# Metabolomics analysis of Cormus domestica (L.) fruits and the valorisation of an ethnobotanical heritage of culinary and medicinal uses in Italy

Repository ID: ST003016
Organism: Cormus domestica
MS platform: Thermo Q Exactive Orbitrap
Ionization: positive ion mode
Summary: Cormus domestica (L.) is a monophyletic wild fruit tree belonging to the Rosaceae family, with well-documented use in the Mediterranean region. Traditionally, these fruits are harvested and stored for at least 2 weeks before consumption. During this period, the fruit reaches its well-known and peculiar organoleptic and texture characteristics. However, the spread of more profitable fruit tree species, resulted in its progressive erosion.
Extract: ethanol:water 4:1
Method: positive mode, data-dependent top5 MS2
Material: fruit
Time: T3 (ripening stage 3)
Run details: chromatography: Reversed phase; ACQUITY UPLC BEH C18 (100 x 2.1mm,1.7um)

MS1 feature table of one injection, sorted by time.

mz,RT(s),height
333.2034,557,2.3e6
383.2104,557,1.7e6
309.2422,557,1.6e6
219.1741,557,1.3e6
149.1323,557,1.1e6
311.2211,557,1.1e6
397.1897,557,7.9e5
367.2327,557,7.7e5
351.1836,557,6.9e5
363.2504,557,6.6e5
351.1932,557,6.3e5
407.1759,557,5.8e5
191.0853,558,4.8e6
277.1198,558,2.1e6
213.1486,558,1.6e6
209.1536,558,4.8e5
221.1508,559,2.1e6
256.2996,559,1.9e6
279.1928,559,1.4e6
457.2768,559,9.3e5
225.1838,559,5.8e5
318.3153,560,3.9e6
349.2346,560,1.8e6
104.1068,560,6.6e5
327.2519,560,5.5e5
341.2683,560,5.0e5
163.0751,561,3.9e6
302.3051,561,1.9e6
381.2609,561,1.6e6
289.2136,561,1.3e6
343.1537,561,1.3e6
267.2317,561,6.9e5
105.0333,561,5.0e5
273.1459,562,3.1e6
195.1016,562,3.0e6
379.2451,562,2.3e6
200.2007,562,1.8e6
337.2347,562,1.3e6
185.0570,562,8.9e5
177.0910,562,7.0e5
283.1878,562,5.3e5
360.1801,562,4.9e5
509.3235,562,4.4e6
487.3415,562,6.9e5
201.0884,563,3.8e6
161.0959,563,3.0e6
159.1167,563,2.9e6
255.1927,563,1.9e6
305.1508,563,1.6e6
177.1272,563,1.3e6
175.1116,563,1.1e6
349.1409,563,1.0e6
193.1224,563,8.3e5
389.2657,563,5.6e5
273.1823,564,1.4e6
296.2583,564,1.2e6
255.2429,565,1.4e6
251.1632,565,1.1e6
292.2246,565,8.9e5
137.0596,565,5.3e5
346.3102,566,9.0e5
299.2193,566,5.1e5
511.3392,567,5.1e6
579.2926,567,4.6e6
317.1148,567,3.8e6
333.2033,567,3.6e6
173.9847,567,3.3e6
338.2322,567,2.6e6
363.1111,567,1.4e6
286.2739,567,1.3e6
223.0962,567,1.3e6
311.2211,567,1.0e6
361.1982,567,1.0e6
135.0803,567,9.8e5
453.3356,567,9.4e5
191.1428,567,7.2e5
280.2610,568,5.7e6
141.9584,568,2.2e6
240.2684,568,1.1e6
278.2478,568,1.1e6
349.2711,569,4.7e6
524.4435,569,1.5e6
291.1930,569,1.4e6
211.1091,569,9.3e5
309.2785,569,7.9e5
351.0992,569,7.3e5
281.2088,569,5.8e5
318.2401,570,5.0e6
338.2663,570,4.5e6
313.1432,570,2.5e6
326.2453,570,2.4e6
98.9840,570,1.4e6
271.2201,570,1.2e6
329.3159,570,6.9e5
296.2584,570,1.6e6
295.1669,570,1.6e6
509.3239,570,6.0e5
103.1309,570,5.9e5
231.0473,570,5.2e5
259.1902,571,3.2e6
